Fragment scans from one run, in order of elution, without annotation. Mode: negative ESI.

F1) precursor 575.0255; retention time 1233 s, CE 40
108.9900:380 111.0448:598 112.9815:461 123.0025:339 144.9915:411 149.0004:917 154.9945:525 171.0035:420 173.0185:958 178.9909:669 190.9953:451 191.9918:461 220.9981:679 228.9863:999 251.9876:675 258.9941:761 264.9886:948 276.0073:485 286.9907:628 295.9880:459 296.9777:364 304.9843:541 323.0115:522 336.0000:780 349.9575:462 350.9918:506 356.9909:943 360.9903:659 366.2323:485 366.9727:394 368.0009:406 391.0033:772 395.0296:284 402.9806:367 411.0055:838 514.9677:549

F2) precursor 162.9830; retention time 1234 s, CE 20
114.0336:59 114.9958:999 115.8493:52 119.1026:260 124.8348:135 125.0291:94 129.9147:102 131.1592:52 135.0436:62 142.9686:52 145.9563:62 146.1664:146 153.0680:62 156.0199:62 160.8158:52

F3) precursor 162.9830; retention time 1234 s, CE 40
101.9476:999 109.0856:290 116.9948:340 117.1039:532 135.9524:532 151.8916:243 153.9295:242 157.9497:387

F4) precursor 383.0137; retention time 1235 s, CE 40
105.0423:45 140.9948:498 142.9900:746 152.9950:147 159.0264:149 163.9258:50 167.0119:518 167.8213:50 186.9855:60 190.1460:70 190.9330:92 190.9913:538 211.0730:999 214.9923:849 226.9739:458 228.9905:917 235.8691:70 244.0768:55 253.7135:94 255.0090:725 266.9616:524 279.2339:532 282.2223:55 283.2044:56 283.8601:90 306.8092:140 310.8312:50 312.9431:109 370.1154:119 374.4084:70 380.0321:51 381.2338:50

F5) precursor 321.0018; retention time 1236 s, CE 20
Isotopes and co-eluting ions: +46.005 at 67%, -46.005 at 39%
105.0851:52 112.0504:112 128.9950:819 153.8346:69 166.9947:639 167.0228:72 167.2093:60 179.2188:77 187.0140:88 189.0129:500 190.7841:82 195.1986:90 202.9980:300 203.0379:60 214.9957:276 222.8700:51 239.9985:64 240.9853:554 241.0046:739 241.0395:65 241.9468:69 247.2701:52 252.9847:503 254.9858:195 255.0054:64 260.9933:999 261.0118:799 261.1489:279 273.7421:69 277.1738:191 278.9552:56 282.9997:299 288.1522:60 291.2411:56 292.7811:55 294.9792:82

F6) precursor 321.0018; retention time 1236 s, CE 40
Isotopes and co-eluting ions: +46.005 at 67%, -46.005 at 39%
103.0008:695 113.8907:64 116.9920:881 117.0211:71 129.1680:117 140.9927:761 141.0421:58 147.9946:999 148.0471:71 155.0400:80 161.0013:459 177.0979:52 190.9908:441 201.9791:163 211.9821:50 212.8233:63 223.8469:42 226.7955:42 245.8289:100 249.7529:67 263.7399:50 291.3361:62 294.1319:46 295.3674:46 296.7433:42

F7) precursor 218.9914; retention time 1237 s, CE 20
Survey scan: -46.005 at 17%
107.8581:48 122.9618:65 136.0497:48 137.9052:56 138.9982:364 139.8965:54 150.0037:58 152.0245:44 178.9919:999 198.9830:309 203.0329:51 210.9609:78 217.1153:180

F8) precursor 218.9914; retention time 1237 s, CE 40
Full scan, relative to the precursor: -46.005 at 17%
104.9959:999 131.9570:127

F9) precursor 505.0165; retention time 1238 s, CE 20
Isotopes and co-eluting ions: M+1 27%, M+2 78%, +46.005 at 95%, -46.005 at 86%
139.0717:303 143.0696:243 145.0073:449 153.0872:376 185.0812:567 202.0149:434 214.9956:383 233.0009:246 246.0117:684 254.9980:290 259.1248:196 261.0126:429 264.9867:452 277.0081:395 277.1461:388 281.0033:130 311.0090:160 321.9935:121 336.9905:287 339.0083:999 340.9839:526 341.0215:519 341.3796:134 355.8221:122 360.9859:801 376.9990:369 399.0528:422 399.8464:125 421.0176:581 424.8280:560 424.9850:731 428.9793:347 448.6502:162 473.5370:102 476.2127:191 505.0133:114

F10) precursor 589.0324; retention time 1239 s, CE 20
101.0256:999 112.9847:637 126.9981:519 143.0351:460 205.0054:933 220.9828:476 241.0245:476 255.0071:703 255.1282:440 255.1961:428 274.9810:913 281.0037:507 283.0165:446 291.0014:833 295.0206:638 298.9940:519 324.9394:639 356.9810:568 370.9871:541 379.0008:549 380.9967:538 389.0060:538 398.9870:477 421.0162:543 423.0040:469 429.0451:823 430.9862:469 448.9849:484 464.9819:535 484.0508:540 484.9730:603 509.0538:444 512.0038:509 528.9606:506 545.5283:468 551.5137:742

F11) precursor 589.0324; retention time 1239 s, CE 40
111.0814:416 128.9976:414 130.9916:309 156.1018:519 161.9926:723 164.9951:490 168.9947:428 187.0381:591 233.0004:478 245.0014:461 246.9965:321 254.9887:871 260.9916:294 270.9995:370 285.0315:354 288.9926:546 296.0140:396 296.6934:918 311.9971:539 317.0182:380 320.9908:330 326.9980:435 330.9846:337 333.9964:438 338.9814:307 345.0076:568 346.9899:999 364.9987:717 382.9897:375 386.9859:327 390.9956:816 432.9681:699 437.9715:331 468.9713:492 527.4838:408 569.0148:497

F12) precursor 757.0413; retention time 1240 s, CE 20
112.9868:875 173.0013:605 245.0177:587 256.9969:415 281.2498:330 283.9854:999 291.0039:457 312.9920:408 319.0006:324 323.9905:505 340.9800:848 354.9709:737 374.9873:411 388.9900:556 406.9892:288 424.9807:694 429.0384:364 461.0035:652 479.7993:304 480.9887:471 481.0660:364 513.0266:450 520.9787:833 529.0178:604 557.0545:474 566.0023:497 573.0110:932 592.9982:457 610.9644:353 616.9717:490 697.9799:350 714.0191:410 717.0235:365 717.0820:724 737.0081:292 738.9833:655

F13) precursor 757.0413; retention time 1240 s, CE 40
147.9909:435 177.1286:357 188.9973:333 194.9822:810 208.9964:638 228.9917:927 229.0078:704 239.0000:553 254.0017:358 273.9779:428 296.0192:347 308.9699:369 329.0010:552 335.0844:645 340.9855:414 342.9751:437 370.0028:520 402.9871:555 405.9781:631 416.9759:585 422.0003:447 444.9955:589 445.0422:505 462.9842:999 482.9975:522 487.0114:390 511.0607:700 512.9981:400 516.9924:339 521.4265:446 532.9608:568 567.0457:424 571.0102:349 572.9954:363 592.9968:551 632.0356:485

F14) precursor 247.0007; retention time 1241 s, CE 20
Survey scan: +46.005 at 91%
116.9965:572 120.1521:56 120.9885:679 139.0353:310 140.9966:569 146.0486:43 178.9910:999 198.9934:445 228.1693:86 228.2165:133

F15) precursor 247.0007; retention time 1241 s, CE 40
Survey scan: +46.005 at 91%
108.9114:72 135.0073:606 140.9965:999 144.1767:73 152.1146:47 160.9899:922 178.2102:68 190.9522:56 200.2338:80 216.8234:47 234.0300:55

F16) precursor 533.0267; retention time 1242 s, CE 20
108.0192:568 108.0426:815 136.9867:999 181.0048:258 191.1399:538 214.9895:243 236.9760:663 307.9884:519 308.9764:682 313.1660:683 322.9953:584 325.0215:574 327.0797:202 329.0013:506 334.0023:216 342.9948:390 343.0246:393 349.0037:579 349.0293:377 366.9696:467 368.9995:264 371.9966:400 409.1258:572 413.0144:783 413.8215:220 419.0320:390 424.9847:223 428.9991:402 433.0073:280 441.0454:340 448.9747:733 452.9716:595 472.9883:969 474.0639:228 487.2852:768 513.0179:210

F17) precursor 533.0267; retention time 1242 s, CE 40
132.9898:377 136.1511:98 155.0357:47 179.0838:105 185.9824:510 189.0013:115 198.9931:275 204.9945:113 220.9801:115 225.0657:51 228.9895:357 232.9834:478 245.0151:361 247.0580:154 255.9838:154 257.0042:221 279.7508:224 280.0947:124 288.9909:999 298.9965:317 302.9855:532 307.0015:543 308.9886:531 309.0096:467 312.0399:74 321.9815:257 324.9860:74 327.0066:218 329.0000:200 334.0205:198 340.9837:376 369.0125:285 417.2494:136 474.2030:98 489.4650:190 513.9894:189

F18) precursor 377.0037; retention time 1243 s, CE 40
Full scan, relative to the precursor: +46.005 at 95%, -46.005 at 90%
100.0567:329 102.9787:53 103.0599:58 126.9484:296 132.0167:49 132.9879:999 138.1053:75 140.9920:186 144.8286:58 155.1010:70 157.0074:253 164.9955:745 181.1602:62 195.1597:53 200.9426:49 201.0365:115 217.8485:195 221.9937:67 225.9470:77 240.9856:883 241.0283:59 241.0553:49 247.7624:58 250.1613:68 274.2312:49 284.3289:53 289.0204:62 289.2214:45 291.2174:67 303.7131:53 303.9134:75 313.1217:84 336.0114:49 350.2304:62 364.6718:66 366.2860:45

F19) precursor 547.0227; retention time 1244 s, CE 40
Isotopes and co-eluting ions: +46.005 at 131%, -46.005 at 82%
112.9863:834 116.9921:759 152.9985:444 154.9898:851 190.8027:253 206.0779:873 206.9852:877 227.0138:410 240.9898:858 245.0069:369 246.9963:999 247.0133:470 251.9801:337 254.9948:932 256.9691:366 258.0087:802 268.9856:548 273.0125:274 284.9926:668 302.9815:619 303.0049:577 314.9843:968 316.9810:813 318.9766:532 334.9882:489 340.9822:408 348.9954:246 355.0570:416 360.0193:657 363.0149:916 382.3842:482 387.9685:261 403.9784:327 406.9972:283 422.9805:411 477.1375:276

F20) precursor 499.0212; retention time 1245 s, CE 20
127.0346:916 144.9922:659 155.0164:436 164.9982:760 173.0204:321 189.9761:257 215.0161:595 215.9992:999 222.9966:694 240.9760:482 252.9840:376 255.1943:287 256.9813:393 257.2045:605 268.9865:345 270.9986:450 288.9966:235 294.9989:659 295.0245:431 296.9961:479 313.9827:245 314.9890:713 315.0049:671 322.0024:284 324.9860:402 326.9805:735 328.0141:827 336.9938:698 348.9901:429 395.0078:743 398.9832:432 400.9656:400 408.9977:760 418.9862:236 468.4010:514 475.8714:314

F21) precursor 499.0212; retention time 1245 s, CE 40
144.9818:999 145.0054:148 155.0117:982 178.9904:492 187.9423:82 216.0970:162 229.0117:856 244.9850:260 250.9910:635 255.0173:485 267.2342:461 274.9931:648 275.9994:110 278.9847:436 286.1805:132 287.0143:156 295.0104:382 299.0243:368 300.9899:561 302.9861:104 304.2994:174 304.9815:307 306.9823:721 309.9771:856 310.9845:205 326.9787:245 327.3308:85 327.7228:363 335.9815:439 350.9920:731 353.8965:103 358.9720:490 384.6900:122 391.0003:538 404.8246:203 422.7023:85

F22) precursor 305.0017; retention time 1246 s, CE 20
101.0334:210 112.1093:89 124.0475:94 128.8245:87 130.9682:56 130.9962:404 132.9691:42 145.9563:94 149.8504:52 160.2061:999 160.8423:57 160.9978:784 161.9907:148 163.0298:311 163.2008:64 172.8808:85 176.0124:47 178.9913:158 185.9553:61 188.1855:47 191.1156:56 194.9896:413 196.9862:583 200.8985:54 204.1691:75 216.9857:540 223.1245:68 226.1729:113 228.9886:361 235.8424:52 238.7452:66 256.9811:575 258.2691:68 283.2394:52 286.9050:284 297.9663:47

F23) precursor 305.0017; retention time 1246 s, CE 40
105.0210:136 111.0076:999 121.1335:64 135.0745:53 139.9253:76 145.0253:64 145.0546:82 187.0996:340 194.1992:76 220.2559:44 230.0269:63 234.8930:109 239.0300:63 240.9636:82 242.1469:51 263.0798:72 265.0628:51 277.9369:471 282.2574:101 298.7290:76 301.2036:231 301.6686:82

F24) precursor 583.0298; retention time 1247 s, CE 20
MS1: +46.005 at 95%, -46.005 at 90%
113.0591:999 152.9951:290 158.9886:352 231.0052:514 242.9943:289 252.0286:357 272.9845:235 280.9977:222 283.0521:577 286.9913:219 313.0117:223 352.9797:577 359.0308:235 369.0191:489 378.9958:524 390.9732:218 395.9934:491 399.0024:254 400.9790:313 410.3716:415 419.0491:343 420.0082:264 421.0306:262 439.0193:307 462.9858:262 477.0154:485 484.9770:317 497.0166:309 504.9652:450 523.0104:400 524.4783:333 542.9739:353 543.0164:225 544.9933:434 563.0366:507 583.0264:329

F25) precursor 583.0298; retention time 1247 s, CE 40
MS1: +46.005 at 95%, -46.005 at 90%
112.9861:599 140.9933:614 152.9982:708 166.9955:337 181.0488:489 184.9941:510 216.9945:304 230.0024:256 241.0258:465 254.0018:298 272.9926:266 285.0789:668 297.0000:302 302.9822:999 303.0202:285 306.9939:254 311.0342:276 320.9974:430 326.9860:245 336.0231:247 338.9828:505 342.0489:276 346.9994:702 350.9241:494 355.9988:380 364.9821:257 376.9817:610 378.0179:254 379.0037:699 390.9893:425 394.9956:273 422.9973:505 438.9918:246 455.0069:320 461.4656:291 564.5458:287

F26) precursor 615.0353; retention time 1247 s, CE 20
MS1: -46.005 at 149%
121.0117:365 125.0943:659 145.0124:315 154.9931:628 194.9877:625 234.9956:359 245.9675:571 250.0117:338 264.9895:304 292.0082:573 320.0156:655 331.0167:482 341.0053:326 342.9769:279 359.9997:351 363.0040:304 382.9668:615 384.9835:287 392.9895:448 396.9865:305 411.0158:999 428.0302:398 430.9717:489 431.0107:950 431.9760:320 451.0184:757 452.0089:765 454.3842:344 455.0143:758 456.9816:284 489.0610:432 491.0475:333 494.9946:498 511.0249:350 514.9918:277 519.8459:318

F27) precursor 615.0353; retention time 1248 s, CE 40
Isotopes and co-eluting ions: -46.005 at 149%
101.9314:335 112.0191:282 112.9859:261 152.9995:370 167.9842:293 195.1364:231 258.9968:172 266.9827:354 290.9804:186 295.2746:300 307.0127:317 311.2581:193 326.9842:197 327.0675:190 334.9927:613 347.0085:259 348.9691:304 350.9863:999 352.9882:178 363.0100:259 364.9793:629 364.9977:312 370.9888:212 375.0488:343 376.4573:262 380.9801:209 383.0102:319 392.0010:197 398.4854:196 406.9948:214 412.9769:312 426.9875:201 430.9700:426 470.9994:260 491.0488:193 597.6143:192

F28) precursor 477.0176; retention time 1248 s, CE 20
166.9913:779 178.8606:106 204.0065:755 207.1109:249 236.9992:138 239.0322:270 246.9805:164 259.0297:299 265.0070:569 268.9868:369 269.0209:257 274.9906:417 284.9744:964 309.9806:390 316.9975:497 329.0172:999 332.1078:145 333.3655:186 336.9754:364 342.9617:866 342.9845:708 351.0072:626 356.9850:250 358.0085:730 372.9915:708 383.7641:317 391.0179:843 396.9872:685 406.9763:121 417.0039:593 431.2539:361 437.4828:175 459.0231:488 464.2246:147 470.1750:383 470.4326:122

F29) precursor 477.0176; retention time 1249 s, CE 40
112.9846:214 121.1144:60 123.9197:49 139.1737:65 142.9898:368 149.0010:999 159.0109:59 178.9907:151 187.9204:132 197.0002:331 204.9882:145 210.9993:329 218.9846:189 219.0264:199 220.7936:87 221.9919:416 230.2883:484 234.9947:95 238.9899:254 240.9886:277 252.9850:417 256.9860:357 259.7744:42 265.9069:52 268.2374:313 280.9926:276 290.9861:71 294.1796:47 300.3153:54 300.9749:96 301.0517:216 334.0006:47 334.0323:83 360.9704:383 474.3166:57

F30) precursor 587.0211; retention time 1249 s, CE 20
113.0614:697 130.9931:790 144.9936:934 149.0014:621 203.0067:371 225.0013:449 226.9946:639 236.9982:333 244.9829:691 251.0179:489 264.9816:417 276.9865:445 278.9840:778 283.1550:392 301.0127:355 308.9799:970 313.0237:589 315.9915:890 319.0355:852 332.9978:736 337.9833:577 350.9840:381 356.9784:999 368.9956:506 373.0473:343 405.0319:499 421.0262:616 422.9861:838 432.9688:332 442.9850:929 451.3115:340 482.9822:953 487.0080:441 507.0349:472 541.7021:351 567.1401:473

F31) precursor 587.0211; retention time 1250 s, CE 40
104.0409:834 140.9890:282 153.0908:679 164.0698:612 171.9868:395 216.9860:279 219.9913:734 227.1620:370 238.9901:999 249.0204:587 262.9916:419 265.0633:667 269.0081:302 285.2388:364 298.1415:280 305.0019:548 308.9953:593 315.0203:803 331.0146:270 337.9917:540 339.9749:361 351.0026:480 365.9931:469 366.0083:334 366.9856:557 370.9667:589 374.9979:374 378.9788:378 382.9945:565 402.9957:510 403.0163:480 436.9700:356 438.9810:366 446.9863:351 486.9761:506 527.4984:644

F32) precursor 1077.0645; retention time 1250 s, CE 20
240.8237:364 243.0193:727 265.0024:493 265.0468:688 274.9753:470 342.9886:460 347.0175:386 348.9891:616 361.0934:378 378.9966:707 385.0312:321 394.9938:324 450.9962:634 469.0315:305 500.7837:315 557.0053:312 594.9759:579 613.6649:770 621.6136:301 668.0379:429 685.9324:366 776.9879:371 850.9502:310 885.0535:308 887.0315:364 913.0039:326 951.0532:447 972.9684:342 973.6791:367 1012.9377:355 1034.5643:433 1057.0272:401 1058.0222:586 1058.1261:504 1059.0052:293 1077.0636:999

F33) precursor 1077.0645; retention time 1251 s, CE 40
113.0582:483 184.9850:998 224.9924:822 308.0026:440 310.9980:728 333.9723:616 349.2365:305 358.0092:496 368.0181:343 369.1274:999 392.9873:441 400.9809:398 436.9772:368 444.9966:304 453.0039:410 470.9667:339 473.0002:675 486.9742:500 509.0010:470 530.9711:697 531.0032:670 567.0973:504 574.0277:367 615.0367:515 641.9937:452 707.9854:339 766.9858:301 807.0470:582 829.0242:443 858.0271:609 894.9920:695 896.1761:613 931.0650:363 997.0277:470 1037.1333:365 1037.5944:320

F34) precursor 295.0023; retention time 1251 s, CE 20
121.0723:81 122.0959:76 123.9468:50 126.0575:40 135.8997:76 158.0458:81 158.1245:61 161.8978:66 180.0064:550 197.8206:108 199.1578:76 205.0057:951 205.8116:55 211.2488:70 213.0312:61 214.9859:999 216.8592:50 219.0803:123 222.1416:908 222.1752:81 222.8856:91 223.8417:56 225.2483:46 226.2356:170 228.2481:87 230.9822:248 231.9008:66 234.2061:50 244.9847:91 248.0908:91 248.2004:60 249.2857:45 254.9857:322 280.1701:40 289.9610:96 291.8764:55

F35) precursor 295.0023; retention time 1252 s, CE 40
104.8714:52 114.9958:132 121.0270:377 123.9391:46 132.1293:61 134.1466:53 138.0522:47 140.9969:893 141.0503:47 142.0076:607 148.0894:62 149.0016:999 155.8984:47 156.8940:57 157.9409:67 159.0047:491 159.9879:67 160.9803:856 168.1591:157 170.9083:45 186.9261:46 191.0339:62 192.0010:72 199.1039:114 206.9869:610 209.9924:46 216.2154:55 219.2711:62 226.0316:48 232.2363:57 243.7618:57 263.7625:57 263.7892:45 273.2923:62 278.9610:52 287.9575:67

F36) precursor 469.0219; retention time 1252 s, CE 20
116.9948:691 132.9927:217 153.0901:349 161.0010:64 204.9835:349 213.0207:191 213.1886:111 227.0014:277 245.1809:311 248.9953:410 251.0315:685 261.0026:585 264.9903:313 265.0086:389 271.0166:98 284.9941:936 302.9872:331 304.9993:999 306.9695:219 316.9999:640 325.0060:381 326.9843:465 340.9840:816 341.0249:63 345.7993:282 345.9966:419 352.9820:257 364.9983:249 369.2697:589 370.0017:404 388.9839:413 391.0031:246 423.0732:65 435.3839:392 437.3533:401 442.9601:82

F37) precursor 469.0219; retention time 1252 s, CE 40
132.9909:332 134.9166:61 146.0151:54 166.9942:646 185.8320:71 198.0331:685 202.9190:75 204.9892:518 212.9968:462 216.9854:725 233.0477:64 237.0157:424 240.9852:51 241.1579:71 241.7596:188 243.0133:291 252.0013:383 252.9834:296 254.3058:51 257.0155:531 259.0023:679 261.2218:70 264.9894:999 265.3005:92 278.9799:879 279.9938:214 283.1635:61 284.9937:871 301.8921:71 302.9865:68 310.0113:823 316.9780:78 320.9930:480 340.9820:173 407.4127:292 451.4047:184

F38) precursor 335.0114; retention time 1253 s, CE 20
102.0670:85 104.0966:165 108.9368:74 116.9572:42 126.9138:42 130.8606:55 136.8945:54 149.1066:64 164.0237:85 167.8123:69 176.8159:43 178.0524:74 178.9350:132 178.9923:999 180.9450:80 181.0033:91 181.1696:228 185.0278:622 186.9952:245 190.9912:604 194.9876:345 195.2277:101 213.8745:117 218.1770:44 224.7737:154 231.0054:151 239.0036:562 248.9902:939 249.0271:54 259.0632:42 266.9836:378 271.0967:175 289.8544:64 293.3631:43 294.9770:600 328.3632:58

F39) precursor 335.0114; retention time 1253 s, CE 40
101.0719:71 107.0185:113 116.9942:909 117.1039:58 131.9408:77 135.0186:48 136.9437:54 140.9934:999 144.0556:85 144.8412:126 150.9988:373 159.0008:496 166.9577:83 166.9906:681 179.1441:750 181.0105:77 190.2227:128 200.0419:70 200.9133:128 203.8302:51 207.7765:71 209.0564:51 219.1641:71 220.1122:70 223.7689:70 230.0005:91 233.8657:115 241.8870:47 246.1288:77 258.8898:70 291.8110:77 292.1199:64 312.0658:81 318.2798:45 322.2088:58 327.3560:116

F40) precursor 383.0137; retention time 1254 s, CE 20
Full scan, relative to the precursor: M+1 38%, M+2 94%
102.9934:257 103.1234:125 110.0792:61 132.9371:130 164.9929:620 166.9127:50 169.0035:618 177.1721:133 181.0052:505 191.0102:95 202.9937:565 219.0098:290 219.9678:51 232.9840:315 238.9930:398 242.9863:720 260.9862:46 265.9125:69 292.1556:65 292.8929:49 295.0025:972 295.0567:84 299.0003:428 302.9875:773 308.0677:514 319.0322:372 319.2233:61 320.9729:999 321.3085:424 323.1630:434 324.8196:76 325.1825:887 342.9758:531 355.2714:46 365.3020:53 371.3136:99

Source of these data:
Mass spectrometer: Agilent 6560 Ion Mobility
Sample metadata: method: negative mode, DDA, reversed phase lipidomics; run type: pooled QC; material: Kidney; chromatography: Reversed phase; Thermo Hypersil GOLD aQ (100 x 2.1mm,1.9um)
Study: Hypertonic stress promotes intracellular lipid accumulation via glutamine anaplerosis
